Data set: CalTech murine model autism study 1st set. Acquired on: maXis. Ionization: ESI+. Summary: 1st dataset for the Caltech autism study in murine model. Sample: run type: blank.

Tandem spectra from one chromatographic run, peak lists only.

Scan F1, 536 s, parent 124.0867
peaks <- data.frame(mz = c(124.0880, 115.9626, 114.9670),
  intensity = c(100, 3, 2))

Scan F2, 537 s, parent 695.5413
peaks <- data.frame(mz = c(695.5385, 693.5258, 626.3748, 625.7846, 199.0573, 210.8690, 169.0196, 203.1489, 143.0435, 513.2592, 339.1826, 321.3267, 364.9327, 379.0854),
  intensity = c(100, 68, 5, 5, 5, 4, 4, 4, 4, 4, 4, 4, 4, 4))

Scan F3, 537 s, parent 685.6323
peaks <- data.frame(mz = c(171.0128, 685.6367, 391.3031, 353.2843, 643.5804, 644.5837, 354.2926, 523.4202, 645.5883, 349.0030, 137.0166, 153.0027, 392.3030, 407.2891),
  intensity = c(100, 95, 88, 64, 52, 44, 30, 26, 24, 23, 22, 20, 19, 18))

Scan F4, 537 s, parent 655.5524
peaks <- data.frame(mz = c(655.5494, 137.0072, 653.5256, 637.5369, 407.3041, 171.0116, 638.5463, 153.0011, 155.0174, 173.0129, 172.0144, 323.2384, 635.5294, 413.3070),
  intensity = c(100, 82, 58, 56, 40, 38, 35, 31, 28, 28, 26, 20, 20, 19))

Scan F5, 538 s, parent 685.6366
peaks <- data.frame(mz = c(353.2866, 685.6273, 643.5880, 171.0124, 391.3106, 354.2886, 121.0140, 392.3143, 137.0100, 155.0163, 645.5665, 683.6069, 349.0081, 522.9172),
  intensity = c(100, 98, 59, 49, 49, 42, 37, 35, 34, 20, 20, 16, 16, 15))

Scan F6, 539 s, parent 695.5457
peaks <- data.frame(mz = c(695.5413, 693.5294, 693.4536, 693.6115, 166.1163, 692.5151, 552.5485, 693.3146, 524.5090, 365.1485, 553.5430, 298.0442, 520.5413),
  intensity = c(100, 66, 6, 5, 5, 4, 4, 4, 3, 3, 3, 3, 3))

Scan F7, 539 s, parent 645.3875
peaks <- data.frame(mz = c(645.3848, 171.0146, 643.5910, 121.0160, 120.9958, 230.0497, 642.9195, 137.0058, 643.4843, 351.2137, 246.0283, 643.6556, 382.2940, 393.2992),
  intensity = c(100, 44, 26, 13, 13, 12, 11, 11, 11, 9, 9, 8, 8, 8))

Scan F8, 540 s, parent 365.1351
peaks <- data.frame(mz = c(365.1349, 197.0079, 281.1002, 149.0188, 143.0849, 187.1151, 359.2495, 362.9866, 311.1382, 119.0885, 195.0759, 158.9572, 362.8915, 289.1053),
  intensity = c(100, 8, 8, 7, 7, 7, 7, 7, 5, 5, 5, 5, 5, 3))

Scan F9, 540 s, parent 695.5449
peaks <- data.frame(mz = c(695.5457, 693.5304, 211.0337, 265.2757, 137.0137, 561.8243, 350.2871, 520.5013, 662.3632, 692.5299, 165.0985, 115.0789, 693.4123, 385.1741),
  intensity = c(100, 56, 4, 3, 3, 3, 3, 3, 3, 3, 2, 2, 2, 2))

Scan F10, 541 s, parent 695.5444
peaks <- data.frame(mz = c(695.5422, 693.5293, 692.5192, 171.0180, 309.1725, 135.1151, 523.4681, 692.4659, 523.5358, 677.5049, 450.3681, 693.3975, 552.5101, 376.7358),
  intensity = c(100, 59, 4, 3, 3, 3, 3, 3, 3, 3, 3, 3, 3, 3))

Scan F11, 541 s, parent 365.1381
peaks <- data.frame(mz = c(365.1376, 363.1793, 195.0838, 211.0568, 233.0169, 195.0288, 244.0968, 312.0081, 213.1494, 214.0207, 363.2911, 363.2222, 204.9206, 293.8795),
  intensity = c(100, 9, 8, 8, 7, 7, 7, 6, 6, 6, 5, 4, 3, 3))

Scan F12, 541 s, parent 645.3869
peaks <- data.frame(mz = c(645.3870, 643.5938, 155.0132, 171.0157, 391.2958, 172.0157, 392.2990, 137.0069, 81.0694, 211.0902, 642.9157, 643.3742, 137.0269, 256.9452),
  intensity = c(100, 48, 14, 14, 12, 11, 8, 8, 6, 6, 6, 6, 6, 6))
